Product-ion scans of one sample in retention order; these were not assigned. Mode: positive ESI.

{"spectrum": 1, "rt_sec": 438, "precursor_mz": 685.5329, "data": [[685.540, 53], [683.453, 85], [682.455, 80], [651.403, 37], [636.427, 45], [619.465, 41], [516.841, 31], [503.322, 68], [450.303, 36], [406.274, 35], [384.252, 46], [362.241, 31], [355.294, 88], [315.302, 75], [271.275, 35], [265.173, 59], [227.247, 45], [221.146, 99], [183.217, 124], [178.122, 36], [177.118, 455], [175.103, 41], [135.105, 37], [134.094, 96], [133.091, 999], [131.074, 43], [127.152, 70], [125.135, 40], [117.096, 151], [113.138, 63], [111.122, 35], [99.119, 44], [89.064, 427], [87.049, 52], [85.106, 78], [71.090, 74]]}

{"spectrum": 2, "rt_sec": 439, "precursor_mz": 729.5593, "data": [[729.566, 65], [727.494, 58], [726.502, 45], [697.427, 25], [695.419, 32], [680.459, 33], [663.483, 31], [547.353, 30], [494.326, 31], [472.813, 30], [459.310, 24], [428.277, 36], [355.292, 26], [316.304, 28], [315.299, 69], [283.185, 27], [271.272, 34], [227.244, 50], [221.145, 111], [183.216, 103], [178.121, 30], [177.119, 538], [175.102, 31], [141.163, 29], [134.094, 57], [133.090, 999], [131.078, 39], [127.150, 61], [125.139, 26], [117.096, 45], [113.138, 60], [99.122, 28], [89.064, 363], [87.047, 28], [85.105, 100], [71.090, 30]]}

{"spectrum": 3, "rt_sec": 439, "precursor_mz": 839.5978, "data": [[839.598, 999], [837.583, 10], [836.640, 6], [835.643, 6], [133.090, 9]]}

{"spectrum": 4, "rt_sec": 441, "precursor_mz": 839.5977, "data": [[839.597, 999], [836.647, 6], [133.091, 9]]}

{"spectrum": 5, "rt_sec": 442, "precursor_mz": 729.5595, "data": [[729.555, 59], [727.493, 29], [726.486, 40], [695.430, 38], [680.455, 22], [663.488, 44], [547.351, 35], [428.288, 54], [406.271, 63], [315.298, 64], [309.201, 35], [271.269, 46], [265.176, 40], [227.243, 44], [221.146, 83], [184.078, 22], [183.218, 144], [178.124, 62], [177.118, 466], [175.102, 48], [161.125, 28], [141.171, 40], [135.107, 22], [134.094, 90], [133.090, 999], [131.075, 29], [127.153, 72], [117.095, 91], [115.081, 25], [113.137, 64], [111.124, 35], [99.121, 61], [89.064, 352], [87.050, 33], [85.104, 106], [71.089, 36]]}

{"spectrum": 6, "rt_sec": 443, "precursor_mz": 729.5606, "data": [[729.557, 75], [727.483, 29], [726.496, 64], [695.425, 39], [680.456, 32], [663.485, 33], [547.353, 52], [467.388, 34], [459.290, 27], [428.287, 28], [384.250, 42], [362.247, 30], [353.230, 32], [315.297, 49], [271.272, 72], [265.177, 47], [227.246, 72], [221.146, 67], [183.216, 132], [178.120, 34], [177.118, 555], [175.103, 52], [141.170, 36], [134.095, 105], [133.090, 999], [131.076, 49], [127.152, 44], [117.094, 76], [113.136, 58], [111.122, 43], [107.075, 37], [99.120, 73], [89.064, 473], [87.048, 51], [85.105, 73], [71.090, 41]]}

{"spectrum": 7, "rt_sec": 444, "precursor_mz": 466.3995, "data": [[463.326, 45], [431.266, 84], [421.362, 52], [419.235, 39], [409.369, 41], [377.226, 72], [333.202, 87], [322.199, 38], [318.720, 83], [318.219, 280], [301.219, 46], [296.201, 77], [289.171, 54], [283.183, 120], [252.174, 51], [239.157, 113], [195.128, 61], [183.217, 41], [178.123, 41], [177.120, 275], [159.119, 38], [151.102, 56], [147.122, 54], [135.119, 46], [134.095, 79], [133.090, 999], [117.094, 53], [113.135, 51], [107.075, 55], [97.106, 51], [89.064, 903], [85.106, 156], [71.090, 96]]}

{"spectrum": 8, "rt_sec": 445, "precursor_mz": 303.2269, "data": [[293.077, 29], [251.051, 28], [155.076, 50], [145.091, 308], [99.013, 50], [89.027, 999], [71.017, 307]]}

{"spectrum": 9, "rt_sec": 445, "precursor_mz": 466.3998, "data": [[463.316, 59], [432.274, 45], [421.377, 43], [419.236, 42], [377.226, 123], [375.186, 48], [345.243, 59], [333.199, 139], [318.717, 88], [318.218, 326], [296.204, 80], [289.174, 122], [283.186, 260], [239.151, 55], [238.100, 47], [221.146, 82], [199.005, 46], [195.113, 40], [180.996, 71], [178.122, 59], [177.118, 429], [166.096, 46], [151.102, 85], [141.167, 44], [134.093, 65], [133.090, 999], [127.152, 95], [113.136, 42], [99.121, 52], [90.066, 68], [89.064, 892], [85.105, 200], [71.090, 141]]}

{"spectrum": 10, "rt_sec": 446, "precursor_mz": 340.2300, "data": [[340.231, 999], [321.133, 110], [319.221, 21], [318.717, 46], [318.216, 214], [299.289, 34], [298.283, 135], [296.202, 24], [280.274, 95], [277.103, 135], [275.196, 20], [274.192, 32], [252.090, 26], [251.089, 229], [249.125, 82], [233.077, 165], [227.111, 54], [225.074, 52], [207.062, 317], [205.097, 78], [189.048, 58], [183.085, 92], [181.042, 50], [165.026, 28], [163.081, 232], [163.034, 111], [161.070, 75], [145.020, 45], [142.163, 36], [137.016, 21], [109.104, 21], [105.038, 170]]}

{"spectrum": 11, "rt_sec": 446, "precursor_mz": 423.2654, "data": [[311.137, 16], [274.188, 11], [255.071, 17], [237.060, 48], [199.007, 170], [183.000, 14], [181.999, 48], [180.996, 999], [171.010, 12], [163.988, 16], [162.985, 319], [154.004, 18], [153.000, 452], [134.989, 101], [133.091, 14], [106.993, 12], [89.064, 16]]}

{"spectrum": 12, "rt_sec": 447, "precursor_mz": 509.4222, "data": [[509.420, 26], [507.346, 35], [465.392, 50], [441.172, 48], [385.110, 30], [367.096, 28], [340.230, 45], [333.201, 31], [328.222, 26], [327.216, 85], [318.217, 28], [298.203, 27], [297.203, 80], [296.704, 188], [296.203, 753], [283.186, 77], [274.188, 45], [271.273, 26], [239.155, 34], [221.143, 31], [195.130, 38], [183.218, 109], [180.996, 25], [177.119, 416], [175.101, 30], [134.094, 37], [133.091, 999], [113.136, 58], [111.121, 51], [107.074, 28], [97.105, 40], [90.067, 58], [89.063, 656], [85.106, 212], [83.090, 30], [71.091, 27]]}

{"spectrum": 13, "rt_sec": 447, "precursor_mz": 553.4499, "data": [[551.374, 25], [550.383, 20], [509.420, 37], [371.240, 60], [341.235, 43], [340.733, 167], [340.230, 448], [327.215, 32], [318.717, 25], [318.217, 71], [315.299, 19], [296.202, 56], [283.186, 31], [271.274, 39], [252.174, 21], [249.123, 20], [239.155, 30], [227.246, 34], [221.147, 51], [183.217, 74], [178.120, 24], [177.118, 313], [175.100, 19], [141.170, 38], [134.094, 79], [133.091, 999], [127.153, 40], [117.098, 33], [113.137, 71], [111.120, 24], [99.121, 45], [90.067, 33], [89.064, 549], [87.048, 43], [85.106, 132], [71.090, 33]]}

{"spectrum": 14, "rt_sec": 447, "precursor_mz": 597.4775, "data": [[597.470, 27], [595.403, 26], [594.409, 36], [553.447, 29], [415.269, 63], [384.758, 136], [384.257, 353], [371.242, 42], [362.240, 42], [340.229, 30], [330.111, 33], [318.212, 39], [315.299, 47], [281.257, 30], [274.048, 33], [271.275, 28], [239.157, 48], [227.244, 30], [221.144, 40], [183.217, 122], [177.119, 389], [175.107, 25], [141.169, 53], [134.092, 80], [133.091, 999], [127.152, 54], [117.094, 56], [113.135, 38], [111.122, 37], [107.075, 26], [99.121, 59], [90.067, 29], [89.064, 520], [87.049, 46], [85.104, 110], [71.091, 55]]}

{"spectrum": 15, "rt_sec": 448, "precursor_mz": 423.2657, "data": [[311.135, 16], [255.072, 13], [237.060, 44], [199.007, 159], [183.002, 11], [181.999, 47], [180.996, 999], [171.011, 13], [163.989, 15], [162.985, 358], [154.005, 16], [153.000, 515], [134.989, 116], [133.091, 11], [106.994, 11], [89.064, 11]]}

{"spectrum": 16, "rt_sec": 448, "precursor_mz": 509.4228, "data": [[509.420, 46], [507.339, 90], [465.391, 43], [441.172, 63], [367.098, 30], [327.211, 105], [318.216, 34], [297.209, 48], [296.705, 246], [296.203, 588], [283.184, 91], [274.189, 148], [271.273, 30], [239.156, 91], [221.146, 48], [195.128, 29], [183.216, 63], [178.127, 40], [177.118, 313], [151.103, 29], [141.170, 28], [135.103, 42], [134.095, 81], [133.091, 999], [127.152, 82], [114.142, 35], [113.140, 41], [111.119, 31], [107.072, 33], [99.122, 79], [97.105, 52], [90.068, 53], [89.064, 677], [87.049, 47], [85.105, 199], [71.090, 38]]}

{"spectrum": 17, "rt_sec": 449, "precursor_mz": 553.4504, "data": [[551.374, 34], [550.378, 29], [519.320, 39], [509.419, 24], [371.243, 38], [362.242, 53], [341.235, 26], [340.731, 143], [340.231, 349], [327.211, 45], [318.215, 64], [296.705, 28], [296.205, 50], [283.183, 39], [271.273, 35], [265.172, 25], [221.145, 48], [183.218, 104], [178.123, 42], [177.119, 370], [141.165, 27], [134.094, 89], [133.090, 999], [127.152, 73], [117.096, 63], [113.138, 58], [111.122, 42], [107.072, 26], [99.122, 35], [97.105, 30], [90.069, 30], [89.064, 598], [87.049, 27], [85.106, 132], [71.090, 66], [69.076, 25]]}

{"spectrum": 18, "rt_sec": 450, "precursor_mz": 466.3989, "data": [[421.362, 23], [403.330, 27], [345.239, 31], [321.131, 34], [318.217, 43], [296.699, 23], [296.195, 41], [289.174, 33], [283.185, 117], [252.175, 180], [240.162, 24], [239.157, 85], [237.063, 47], [199.009, 62], [195.133, 86], [183.216, 60], [180.994, 250], [178.122, 33], [177.118, 288], [162.982, 64], [161.070, 24], [152.999, 54], [151.104, 41], [134.095, 58], [133.090, 861], [127.153, 27], [117.095, 23], [113.136, 54], [107.075, 42], [99.121, 43], [97.104, 38], [89.064, 999], [87.049, 23], [85.105, 204], [71.089, 129], [69.074, 37]]}

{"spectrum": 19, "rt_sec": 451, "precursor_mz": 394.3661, "data": [[377.337, 312], [251.088, 137], [230.158, 357], [196.130, 137], [195.130, 954], [177.120, 214], [159.121, 160], [151.104, 545], [149.044, 142], [139.056, 212], [137.138, 140], [133.091, 849], [89.064, 999], [85.105, 277], [71.092, 152]]}

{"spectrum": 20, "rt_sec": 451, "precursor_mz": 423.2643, "data": [[311.135, 20], [255.072, 19], [237.059, 41], [199.007, 178], [183.000, 13], [181.999, 44], [180.995, 999], [171.009, 15], [163.988, 17], [162.984, 356], [154.004, 19], [153.000, 493], [134.989, 106], [133.090, 37], [106.992, 10], [89.064, 41], [85.105, 11]]}

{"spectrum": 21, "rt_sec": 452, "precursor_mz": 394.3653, "data": [[391.772, 150], [377.342, 149], [295.081, 211], [277.104, 115], [230.163, 215], [195.130, 689], [177.119, 243], [151.100, 281], [147.043, 116], [133.089, 693], [89.064, 999], [85.106, 155]]}

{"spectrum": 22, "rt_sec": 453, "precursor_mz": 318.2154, "data": [[318.216, 999], [296.705, 55], [296.202, 192], [295.113, 56], [277.104, 301], [275.197, 38], [251.088, 383], [233.076, 173], [231.060, 38], [227.111, 233], [225.071, 100], [208.063, 40], [207.061, 392], [205.097, 103], [189.052, 67], [183.084, 167], [181.044, 95], [163.032, 132], [161.070, 148], [150.067, 187], [149.064, 304], [145.021, 41], [106.039, 109], [105.038, 110]]}

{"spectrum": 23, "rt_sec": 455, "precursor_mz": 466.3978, "data": [[431.258, 43], [389.264, 44], [345.246, 38], [333.204, 35], [296.702, 43], [296.202, 50], [283.183, 244], [274.189, 38], [252.173, 160], [239.151, 43], [237.061, 40], [230.164, 43], [195.130, 94], [184.217, 35], [183.217, 50], [180.996, 266], [177.118, 328], [162.986, 50], [161.069, 38], [152.997, 48], [151.100, 45], [135.121, 35], [134.095, 67], [133.090, 999], [127.151, 69], [117.096, 56], [107.074, 46], [99.120, 46], [97.104, 61], [90.067, 61], [89.064, 965], [87.046, 46], [85.104, 250], [83.090, 35], [71.090, 96], [69.074, 43]]}

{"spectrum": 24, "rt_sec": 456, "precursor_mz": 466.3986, "data": [[430.264, 39], [389.268, 48], [389.228, 31], [345.241, 38], [283.181, 177], [252.171, 54], [239.159, 104], [230.165, 51], [183.216, 66], [180.994, 56], [177.118, 284], [151.100, 38], [134.095, 35], [133.090, 830], [125.102, 32], [117.096, 34], [107.088, 37], [99.120, 32], [97.107, 46], [95.089, 57], [90.066, 56], [89.064, 999], [85.105, 214], [71.090, 91]]}

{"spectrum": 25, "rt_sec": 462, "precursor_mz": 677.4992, "data": [[677.498, 999], [675.492, 14], [675.447, 15], [675.362, 6], [674.451, 6], [407.062, 7], [366.150, 56], [365.146, 345], [365.077, 8], [365.037, 5], [355.291, 12], [338.118, 30], [337.115, 164], [133.089, 7]]}

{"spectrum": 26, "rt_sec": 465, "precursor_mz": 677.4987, "data": [[677.499, 999], [675.491, 9], [675.430, 7], [366.152, 47], [365.146, 200], [338.117, 15], [337.113, 113]]}

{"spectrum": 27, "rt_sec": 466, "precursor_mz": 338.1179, "data": [[338.115, 999], [177.011, 461], [159.001, 464], [145.106, 225], [133.107, 334], [116.983, 233], [98.980, 244]]}

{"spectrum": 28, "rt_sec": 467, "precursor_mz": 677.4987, "data": [[677.499, 999], [675.475, 9], [674.459, 6], [367.151, 8], [366.149, 45], [365.146, 264], [361.283, 5], [338.116, 16], [337.114, 118]]}

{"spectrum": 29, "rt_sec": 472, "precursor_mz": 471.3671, "data": [[469.344, 240], [454.350, 328], [453.347, 999], [437.359, 162], [426.367, 137], [425.354, 165], [383.343, 440], [173.138, 128], [145.106, 145], [135.114, 157], [133.103, 191]]}

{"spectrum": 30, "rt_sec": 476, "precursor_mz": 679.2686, "data": [[677.498, 651], [677.247, 11], [676.485, 17], [675.475, 12], [369.312, 10], [367.153, 28], [366.149, 255], [365.146, 999], [339.121, 14], [338.117, 106], [338.074, 14], [337.114, 476], [133.092, 17]]}

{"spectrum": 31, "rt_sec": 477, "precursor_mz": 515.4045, "data": [[515.402, 999], [513.372, 42]]}

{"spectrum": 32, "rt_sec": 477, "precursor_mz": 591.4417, "data": [[591.448, 21], [589.443, 216], [430.387, 16], [429.382, 38], [413.379, 44], [412.377, 325], [411.373, 999], [393.362, 17], [81.072, 10]]}

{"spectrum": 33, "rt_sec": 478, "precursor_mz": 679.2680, "data": [[677.498, 999], [677.315, 12], [367.151, 14], [366.150, 97], [365.145, 425], [338.118, 38], [337.113, 209]]}

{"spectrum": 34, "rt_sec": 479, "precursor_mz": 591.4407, "data": [[591.444, 21], [589.443, 313], [430.386, 14], [429.386, 37], [413.382, 42], [412.376, 301], [412.313, 11], [411.372, 999], [393.364, 29], [157.106, 12], [81.073, 10]]}

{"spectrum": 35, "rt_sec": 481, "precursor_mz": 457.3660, "data": [[457.362, 999], [455.363, 784], [440.370, 43], [439.367, 110], [438.356, 40], [437.356, 91], [423.359, 14], [422.359, 87], [421.357, 235], [421.301, 10], [419.343, 25], [403.345, 23], [299.210, 13], [283.213, 12], [245.232, 11], [233.158, 17], [215.148, 33], [193.165, 20], [189.165, 13], [187.152, 12], [177.129, 12], [175.154, 59], [173.135, 18], [161.138, 17], [161.099, 10], [149.137, 19], [149.099, 11], [145.107, 12], [137.134, 11], [135.122, 20], [135.080, 10], [133.106, 23], [123.120, 10], [121.104, 41], [109.104, 11], [95.089, 13]]}

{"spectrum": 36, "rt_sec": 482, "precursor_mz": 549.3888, "data": [[549.389, 999], [547.420, 198], [546.419, 562], [546.332, 18], [545.414, 26], [381.202, 24], [338.121, 12], [337.114, 89]]}

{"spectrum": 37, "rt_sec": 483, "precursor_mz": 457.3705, "data": [[455.364, 999], [440.371, 92], [439.368, 211], [438.355, 54], [437.351, 158], [437.313, 33], [423.369, 43], [422.362, 166], [421.357, 400], [403.347, 56], [393.359, 23], [299.248, 24], [285.191, 22], [283.211, 34], [243.181, 31], [239.186, 28], [233.197, 37], [233.162, 39], [217.167, 24], [215.146, 30], [189.169, 34], [189.135, 29], [187.152, 64], [175.155, 64], [173.136, 22], [161.138, 45], [149.136, 49], [145.101, 22], [135.119, 59], [133.105, 42], [121.104, 38], [107.089, 55], [105.075, 22]]}

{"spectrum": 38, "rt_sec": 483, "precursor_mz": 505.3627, "data": [[505.364, 999], [503.394, 228], [503.334, 39], [503.284, 17], [502.395, 638], [501.385, 25], [337.176, 16]]}

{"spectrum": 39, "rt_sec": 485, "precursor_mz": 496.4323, "data": [[494.578, 180], [494.338, 300], [493.344, 999], [441.218, 611], [440.207, 122], [439.211, 183], [385.153, 353], [365.203, 332], [283.183, 148], [177.117, 110], [133.089, 202], [89.070, 111]]}

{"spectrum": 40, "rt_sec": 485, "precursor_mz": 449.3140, "data": [[449.316, 999], [447.315, 45], [447.266, 36]]}

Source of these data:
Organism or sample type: Homo sapiens
MS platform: maXis
Preparation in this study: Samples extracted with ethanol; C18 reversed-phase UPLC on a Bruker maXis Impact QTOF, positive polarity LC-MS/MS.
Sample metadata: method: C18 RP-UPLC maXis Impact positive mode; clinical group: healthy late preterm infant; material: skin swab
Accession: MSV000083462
